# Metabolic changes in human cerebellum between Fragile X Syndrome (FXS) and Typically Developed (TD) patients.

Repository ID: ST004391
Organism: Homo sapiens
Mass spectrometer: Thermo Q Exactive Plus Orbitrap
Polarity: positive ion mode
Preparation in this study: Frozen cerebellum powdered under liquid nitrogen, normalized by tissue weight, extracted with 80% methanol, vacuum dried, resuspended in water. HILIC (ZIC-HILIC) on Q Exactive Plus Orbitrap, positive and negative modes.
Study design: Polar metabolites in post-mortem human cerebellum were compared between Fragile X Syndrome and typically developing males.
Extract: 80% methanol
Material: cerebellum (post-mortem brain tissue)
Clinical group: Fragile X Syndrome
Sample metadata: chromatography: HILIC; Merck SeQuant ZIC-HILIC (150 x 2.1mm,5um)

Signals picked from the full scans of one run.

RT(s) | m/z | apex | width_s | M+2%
414 | 173.165 | 2.5e4 | 64 | -
414 | 684.202 | 2.2e4 | 37 | -
414 | 796.540 | 2.0e4 | 13 | -
414 | 178.881 | 1.8e4 | 19 | -
416 | 133.101 | 2.8e4 | 60 | -
416 | 250.022 | 2.8e4 | 12 | -
416 | 151.087 | 2.5e4 | 13 | -
416 | 224.059 | 2.4e4 | 12 | -
416 | 536.165 | 2.2e4 | 10 | -
417 | 218.113 | 8.9e4 | 13 | -
417 | 290.160 | 6.9e4 | 13 | -
417 | 319.113 | 4.4e4 | 9 | -
417 | 248.931 | 4.0e4 | 38 | -
417 | 144.065 | 3.2e4 | 76 | -
417 | 261.144 | 2.9e4 | 18 | -
417 | 212.078 | 2.8e4 | 29 | -
417 | 122.077 | 2.8e4 | 10 | -
417 | 160.116 | 2.3e4 | 48 | -
417 | 153.041 | 2.3e4 | 10 | -
419 | 134.081 | 1.3e5 | 12 | -
419 | 270.148 | 2.1e4 | 16 | -
419 | 230.175 | 2.0e4 | 9 | -
419 | 150.091 | 1.9e4 | 31 | -
420 | 276.144 | 1.0e5 | 10 | -
420 | 177.087 | 6.4e4 | 29 | -
420 | 202.144 | 3.1e4 | 19 | -
420 | 224.881 | 2.6e4 | 7 | -
420 | 230.113 | 2.5e4 | 12 | -
420 | 240.142 | 2.1e4 | 18 | -
422 | 144.927 | 9.8e4 | 98 | -
422 | 161.092 | 4.1e4 | 15 | -
422 | 121.040 | 2.0e4 | 12 | -
422 | 131.082 | 1.7e4 | 10 | -
423 | 212.033 | 3.1e4 | 29 | -
423 | 256.263 | 2.4e4 | 12 | -
423 | 186.076 | 2.3e4 | 18 | -
423 | 262.128 | 2.1e4 | 9 | -
423 | 424.362 | 1.8e4 | 12 | -
423 | 167.998 | 1.7e4 | 22 | -
423 | 217.993 | 1.6e4 | 12 | -
425 | 128.954 | 1.5e5 | 38 | -
425 | 148.097 | 8.9e4 | 161 | -
425 | 126.103 | 3.1e4 | 165 | -
425 | 78.956 | 2.6e4 | 34 | -
425 | 418.379 | 2.5e4 | 12 | -
425 | 200.863 | 2.3e4 | 34 | -
425 | 311.037 | 2.2e4 | 22 | -
425 | 190.144 | 2.1e4 | 9 | -
425 | 166.975 | 2.0e4 | 26 | -
425 | 278.248 | 1.7e4 | 19 | -
426 | 162.104 | 1.3e5 | 12 | -
426 | 270.168 | 4.7e4 | 15 | -
426 | 201.123 | 3.5e4 | 19 | -
426 | 222.097 | 3.0e4 | 23 | -
426 | 97.040 | 2.5e4 | 42 | -
426 | 164.107 | 2.2e4 | 54 | -
426 | 249.929 | 2.1e4 | 28 | -
426 | 136.912 | 2.0e4 | 18 | -
426 | 220.894 | 1.9e4 | 12 | -
428 | 111.021 | 9.9e4 | 72 | -
428 | 183.160 | 4.0e4 | 76 | -
428 | 132.150 | 3.1e4 | 48 | -
428 | 136.112 | 3.0e4 | 155 | -
428 | 110.060 | 2.9e4 | 158 | -
428 | 181.122 | 1.9e4 | 9 | -
428 | 194.154 | 1.9e4 | 7 | -
429 | 124.087 | 4.9e4 | 10 | -
429 | 217.154 | 4.5e4 | 9 | -
429 | 184.889 | 4.2e4 | 31 | -
429 | 159.986 | 3.9e4 | 75 | -
429 | 162.983 | 3.6e4 | 57 | -
429 | 154.086 | 3.3e4 | 45 | -
429 | 241.180 | 3.2e4 | 209 | -
429 | 300.905 | 3.2e4 | 42 | -
429 | 180.102 | 3.1e4 | 57 | -
429 | 219.027 | 3.0e4 | 29 | -
429 | 156.077 | 2.5e4 | 12 | -
429 | 98.985 | 2.4e4 | 61 | -
429 | 139.075 | 2.3e4 | 26 | -
429 | 182.118 | 1.9e4 | 10 | -
429 | 200.018 | 1.9e4 | 20 | -
430 | 101.108 | 1.0e5 | 107 | -
430 | 201.976 | 5.3e4 | 38 | -
430 | 159.989 | 3.9e4 | 79 | -
430 | 307.948 | 3.8e4 | 102 | -
430 | 300.202 | 2.7e4 | 22 | -
430 | 297.242 | 2.6e4 | 79 | -
430 | 232.906 | 1.9e4 | 15 | -
430 | 211.169 | 1.8e4 | 7 | -
430 | 310.039 | 1.7e4 | 16 | -
432 | 256.916 | 5.5e4 | 38 | -
432 | 250.927 | 4.4e4 | 38 | -
432 | 124.041 | 3.8e4 | 34 | -
432 | 308.007 | 3.3e4 | 31 | -
432 | 157.984 | 3.1e4 | 13 | -
432 | 224.958 | 3.0e4 | 34 | -
432 | 75.056 | 2.8e4 | 57 | -
432 | 119.957 | 2.3e4 | 35 | -
432 | 174.149 | 2.2e4 | 18 | -
432 | 287.081 | 1.9e4 | 18 | -
432 | 159.157 | 1.8e4 | 16 | -
433 | 200.013 | 6.6e4 | 110 | -
433 | 162.907 | 6.1e4 | 149 | -
433 | 274.187 | 5.1e4 | 13 | -
433 | 248.124 | 4.7e4 | 23 | -
433 | 278.898 | 3.6e4 | 37 | -
433 | 207.098 | 3.5e4 | 25 | -
433 | 373.994 | 2.4e4 | 22 | -
433 | 122.086 | 2.4e4 | 12 | -
433 | 122.006 | 2.2e4 | 13 | -
435 | 243.109 | 4.7e4 | 16 | -
435 | 680.479 | 3.2e4 | 42 | -
435 | 175.108 | 2.9e4 | 13 | -
435 | 758.220 | 2.4e4 | 18 | -
435 | 218.059 | 2.2e4 | 7 | -
435 | 183.010 | 2.0e4 | 13 | -
435 | 300.217 | 1.8e4 | 18 | -
436 | 277.096 | 9.8e4 | 12 | -
436 | 124.087 | 5.7e4 | 16 | -
436 | 170.129 | 2.4e4 | 37 | -
436 | 178.107 | 2.3e4 | 29 | -
436 | 194.102 | 2.1e4 | 13 | -
436 | 149.096 | 1.8e4 | 16 | -
436 | 151.087 | 1.5e4 | 12 | -
438 | 222.962 | 6.2e4 | 40 | -
438 | 141.113 | 4.6e4 | 86 | -
438 | 137.946 | 3.6e4 | 35 | -
438 | 230.911 | 2.6e4 | 20 | -
438 | 536.165 | 2.2e4 | 35 | -
438 | 380.337 | 2.1e4 | 22 | -
438 | 183.102 | 1.9e4 | 23 | -
439 | 113.104 | 2.5e4 | 32 | -
439 | 195.138 | 1.8e4 | 31 | -
439 | 185.117 | 1.8e4 | 10 | -
439 | 181.060 | 1.7e4 | 13 | -
441 | 154.923 | 2.5e4 | 28 | -
441 | 178.881 | 1.4e4 | 15 | -
442 | 488.358 | 4.1e4 | 50 | -
442 | 154.913 | 3.5e4 | 53 | -
442 | 122.097 | 1.9e4 | 9 | -
442 | 194.154 | 1.8e4 | 7 | -
442 | 264.085 | 1.7e4 | 13 | -
444 | 203.103 | 1.4e5 | 15 | -
444 | 246.181 | 4.6e4 | 13 | -
444 | 269.040 | 3.9e4 | 10 | -
444 | 174.087 | 3.2e4 | 9 | -
444 | 124.112 | 2.7e4 | 41 | -
444 | 131.997 | 2.1e4 | 15 | -
444 | 124.076 | 2.0e4 | 10 | -
445 | 247.058 | 1.3e5 | 12 | -
445 | 163.112 | 6.9e4 | 50 | -
445 | 276.144 | 4.3e4 | 9 | -
445 | 186.160 | 3.3e4 | 75 | -
445 | 381.150 | 2.4e4 | 29 | -
445 | 238.936 | 2.3e4 | 19 | -
445 | 218.973 | 2.3e4 | 6 | -
445 | 160.116 | 2.1e4 | 31 | -
445 | 155.047 | 2.1e4 | 26 | -
445 | 140.996 | 2.0e4 | 19 | -
445 | 87.045 | 2.0e4 | 16 | -
445 | 214.085 | 1.5e4 | 9 | -
447 | 292.115 | 2.2e4 | 7 | -
447 | 204.098 | 2.2e4 | 9 | -
447 | 182.190 | 2.1e4 | 40 | -
447 | 402.357 | 2.0e4 | 12 | -
447 | 166.123 | 1.9e4 | 23 | -
447 | 255.195 | 1.7e4 | 15 | -
447 | 184.170 | 1.7e4 | 13 | -
448 | 254.069 | 9.8e4 | 13 | -
448 | 666.132 | 3.1e4 | 10 | -
448 | 610.184 | 2.7e4 | 13 | -
448 | 79.042 | 2.4e4 | 44 | -
448 | 136.087 | 2.3e4 | 19 | -
448 | 87.056 | 2.0e4 | 23 | -
448 | 444.332 | 2.0e4 | 25 | -
449 | 134.081 | 3.2e4 | 9 | -
449 | 256.263 | 2.2e4 | 26 | -
449 | 209.154 | 1.9e4 | 16 | -
449 | 100.040 | 1.9e4 | 13 | -
449 | 97.065 | 1.7e4 | 12 | -
449 | 370.233 | 1.6e4 | 10 | -
449 | 182.118 | 1.5e4 | 12 | -
451 | 217.979 | 1.1e5 | 13 | -
451 | 176.953 | 8.0e4 | 15 | -
451 | 212.164 | 2.7e4 | 69 | -
451 | 177.952 | 2.3e4 | 12 | -
451 | 227.164 | 2.1e4 | 10 | -
451 | 251.200 | 1.8e4 | 26 | -
451 | 81.070 | 1.8e4 | 13 | -
452 | 216.981 | 7.8e4 | 16 | -
452 | 80.948 | 7.2e4 | 13 | -
452 | 124.087 | 4.7e4 | 19 | -
452 | 127.100 | 3.9e4 | 9 | -
452 | 178.949 | 3.5e4 | 15 | -
452 | 192.958 | 3.2e4 | 9 | -
452 | 96.922 | 3.1e4 | 12 | -
452 | 228.123 | 2.6e4 | 26 | -
452 | 153.091 | 2.4e4 | 26 | -
452 | 758.221 | 2.3e4 | 15 | -
452 | 218.102 | 2.1e4 | 9 | -
